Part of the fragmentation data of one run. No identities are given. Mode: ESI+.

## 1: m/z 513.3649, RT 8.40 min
511.403, 193;
511.290, 208;
510.330, 238;
494.460, 213;
455.313, 254;
451.346, 208;
446.307, 213;
355.266, 223;
340.242, 259;
339.231, 188;
298.215, 223;
297.219, 999;
256.235, 228;
222.741, 193;
207.133, 213;
191.782, 193;
164.155, 213;
123.039, 274

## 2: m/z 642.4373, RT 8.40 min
640.747, 558;
640.444, 934;
640.424, 765;
640.407, 584;
639.950, 999;
639.509, 506;
631.933, 571;
626.557, 506;
429.305, 506;
387.261, 480;
347.216, 480;
337.374, 519;
329.242, 597;
317.134, 467;
245.149, 558;
220.141, 532;
211.139, 571;
137.007, 584

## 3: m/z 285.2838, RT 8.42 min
283.151, 781;
282.798, 574;
265.250, 539;
251.971, 482;
248.244, 494;
243.233, 505;
215.198, 677;
187.161, 528;
173.149, 654;
169.150, 528;
167.139, 999;
149.133, 666;
142.857, 609;
137.135, 436;
117.090, 941;
103.084, 574;
101.059, 643;
97.101, 436

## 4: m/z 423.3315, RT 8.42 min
421.315, 830;
406.209, 678;
400.780, 881;
385.293, 711;
384.130, 745;
383.221, 728;
361.199, 779;
329.249, 881;
317.723, 711;
313.254, 695;
301.216, 660;
255.223, 678;
238.867, 711;
237.218, 999;
147.116, 779;
143.865, 847;
114.967, 847;
108.093, 745

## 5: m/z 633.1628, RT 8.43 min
631.488, 626;
631.451, 999;
631.398, 586;
629.736, 560;
599.893, 706;
599.402, 679;
598.897, 573;
598.393, 866;
597.476, 626;
558.654, 746;
522.236, 573;
430.909, 679;
405.263, 586;
362.920, 866;
305.156, 759;
263.155, 733;
225.162, 626;
123.043, 692

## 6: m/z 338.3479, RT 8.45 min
322.320, 346;
321.338, 559;
321.309, 999;
301.793, 106;
294.282, 546;
275.278, 280;
273.929, 253;
271.158, 573;
245.221, 546;
240.232, 333;
235.126, 453;
226.218, 360;
163.144, 386;
115.070, 413

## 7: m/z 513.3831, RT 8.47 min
510.850, 491;
480.810, 409;
429.299, 372;
427.311, 382;
407.293, 400;
355.303, 518;
347.283, 427;
297.217, 500;
257.245, 999;
243.193, 609;
243.168, 491;
232.196, 472;
229.218, 745;
214.158, 963;
185.134, 418;
173.141, 372;
117.090, 427;
97.101, 445

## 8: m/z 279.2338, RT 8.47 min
279.235, 304;
277.203, 326;
277.173, 999;
277.141, 290;
277.097, 268;
261.784, 36;
253.949, 405

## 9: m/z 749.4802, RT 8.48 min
747.041, 719;
746.524, 736;
740.007, 999;
665.384, 877;
617.198, 596;
549.038, 578;
498.932, 912;
477.369, 649;
467.286, 578;
423.240, 614;
369.201, 631;
355.247, 806;
347.186, 649;
315.181, 666;
306.865, 719;
302.201, 736;
283.129, 561;
221.107, 684

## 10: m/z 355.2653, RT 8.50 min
352.659, 285;
337.337, 416;
335.286, 143;
333.332, 392;
332.300, 999;
331.306, 940;
313.292, 666;
309.272, 405;
296.190, 321;
293.289, 428;
241.251, 71;
218.805, 535;
216.919, 512;
172.916, 428;
101.041, 392

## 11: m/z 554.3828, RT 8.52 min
552.509, 215;
551.340, 340;
537.400, 196;
532.359, 274;
524.864, 803;
524.362, 999;
523.542, 202;
514.867, 235;
489.345, 215;
483.358, 372;
427.386, 346;
420.856, 300;
379.309, 209;
354.906, 248;
352.901, 255;
306.242, 209;
279.245, 242;
220.874, 196

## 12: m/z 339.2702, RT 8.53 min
339.268, 999;
337.213, 247;
337.111, 467;
321.316, 266;
320.297, 358;
297.181, 284;
276.183, 257;
271.159, 376;
261.860, 46;
255.859, 293;
241.248, 257;
237.099, 330;
226.937, 257;
134.092, 202;
117.994, 293;
109.101, 486;
104.985, 46

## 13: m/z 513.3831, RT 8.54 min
511.844, 121;
511.347, 574;
510.844, 999;
510.345, 902;
465.804, 150;
447.310, 123;
389.246, 115;
371.235, 121;
370.258, 118;
347.276, 205;
311.240, 136;
298.184, 168;
276.693, 129;
272.702, 129;
272.176, 123;
243.178, 129;
211.085, 254;
173.151, 155

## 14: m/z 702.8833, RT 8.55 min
700.510, 296;
689.070, 199;
678.734, 218;
678.168, 213;
677.422, 242;
657.320, 204;
567.904, 213;
566.899, 286;
565.468, 199;
525.348, 199;
498.901, 242;
430.913, 999;
373.428, 228;
362.923, 393;
337.254, 242;
294.945, 199;
226.952, 616;
158.963, 606

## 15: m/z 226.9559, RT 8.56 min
225.133, 551;
225.106, 284;
158.963, 999;
145.952, 267;
114.953, 388;
105.077, 344;
84.957, 43

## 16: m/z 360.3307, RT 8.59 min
356.757, 208;
356.178, 386;
332.115, 208;
294.931, 119;
291.159, 336;
254.155, 307;
226.952, 999;
158.961, 366

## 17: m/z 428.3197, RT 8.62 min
426.364, 154;
426.278, 199;
425.481, 171;
425.334, 122;
382.286, 118;
362.917, 130;
361.417, 166;
360.321, 467;
294.949, 118;
286.292, 179;
257.306, 162;
228.796, 102;
226.952, 999;
179.001, 240;
148.832, 166;
135.121, 211;
114.993, 199

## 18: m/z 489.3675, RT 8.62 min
487.839, 415;
487.400, 454;
487.360, 480;
487.329, 571;
487.277, 687;
487.211, 519;
474.285, 415;
470.880, 713;
442.133, 597;
423.243, 999;
360.325, 610;
352.893, 532;
341.167, 648;
297.256, 648;
270.978, 571;
237.116, 635;
233.111, 713;
226.952, 804

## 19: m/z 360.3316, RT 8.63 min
358.363, 223;
335.960, 109;
329.776, 139;
321.262, 69;
320.253, 272;
280.116, 232;
272.704, 109;
256.113, 158;
236.816, 163;
227.948, 213;
226.950, 999;
200.092, 178;
180.161, 203;
169.170, 173;
158.960, 628;
122.104, 208

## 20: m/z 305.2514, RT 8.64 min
303.163, 999;
241.990, 696;
239.184, 575

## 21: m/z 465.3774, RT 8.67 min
463.353, 930;
463.284, 813;
463.211, 627;
459.548, 349;
439.697, 697;
423.313, 976;
418.784, 650;
401.329, 627;
394.900, 743;
356.143, 627;
229.197, 999;
100.016, 139

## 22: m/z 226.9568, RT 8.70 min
225.102, 448;
212.115, 375;
199.125, 448;
195.141, 375;
186.976, 500;
158.964, 999;
143.959, 302

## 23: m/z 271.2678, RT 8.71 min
261.242, 599;
244.869, 320;
244.234, 519;
243.229, 999;
228.240, 653;
199.179, 80;
158.962, 493;
139.116, 480;
133.991, 852

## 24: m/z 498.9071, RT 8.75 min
497.361, 617;
497.319, 161;
496.811, 174;
464.255, 152;
439.327, 136;
381.277, 126;
362.931, 386;
361.321, 139;
353.221, 145;
313.259, 149;
294.942, 354;
228.951, 149;
226.953, 999;
226.755, 120;
225.070, 136;
218.029, 130;
185.854, 142;
158.961, 316

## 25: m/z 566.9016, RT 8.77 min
565.399, 244;
565.331, 166;
564.456, 161;
564.390, 161;
563.428, 193;
548.344, 262;
432.913, 166;
431.907, 244;
430.909, 810;
415.780, 216;
363.933, 161;
362.932, 999;
362.858, 161;
294.940, 180;
227.829, 203;
226.950, 921;
158.964, 175;
94.977, 157

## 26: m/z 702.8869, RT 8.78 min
701.116, 282;
700.464, 264;
700.111, 306;
699.465, 247;
689.948, 447;
678.064, 294;
588.665, 259;
566.960, 323;
498.902, 500;
432.926, 288;
430.914, 999;
421.906, 300;
377.234, 253;
362.922, 540;
311.120, 288;
294.931, 288;
226.952, 640;
158.961, 735

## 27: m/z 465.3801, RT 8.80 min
463.344, 471;
463.272, 377;
462.535, 622;
459.215, 509;
449.251, 528;
428.229, 678;
427.303, 905;
423.313, 678;
400.899, 829;
399.279, 923;
393.296, 923;
378.870, 697;
331.263, 678;
317.208, 528;
277.899, 999;
226.949, 660;
218.917, 848;
207.783, 452

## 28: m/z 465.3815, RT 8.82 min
463.407, 466;
463.382, 373;
463.346, 533;
463.302, 320;
447.368, 613;
444.451, 400;
432.416, 586;
425.347, 613;
423.336, 373;
413.943, 453;
362.920, 999;
353.277, 466;
331.264, 440;
331.191, 360;
270.320, 666;
261.110, 453;
235.096, 786;
176.066, 440

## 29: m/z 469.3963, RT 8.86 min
467.820, 902;
467.388, 999;
466.379, 515;
455.394, 693;
436.814, 644;
429.965, 789;
428.901, 660;
427.291, 709;
426.091, 725;
422.242, 773;
399.113, 644;
388.743, 709;
387.955, 757;
316.989, 806;
300.746, 596;
273.099, 532;
226.945, 628;
169.982, 789

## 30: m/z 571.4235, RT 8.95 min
569.683, 325;
559.379, 438;
548.003, 301;
539.293, 585;
511.281, 390;
371.232, 337;
330.243, 325;
322.041, 296;
301.212, 313;
273.164, 290;
272.193, 786;
243.175, 999;
215.135, 290;
214.151, 928;
198.183, 290;
185.131, 550;
164.921, 360;
139.069, 284

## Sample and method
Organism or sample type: Homo sapiens
MS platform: maXis
Preparation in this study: Skin swabs extracted in 50% ethanol, analysed by LC-MS/MS on a Bruker maXis qTOF.
Sample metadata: time: day 4; material: facial skin swab
Dataset: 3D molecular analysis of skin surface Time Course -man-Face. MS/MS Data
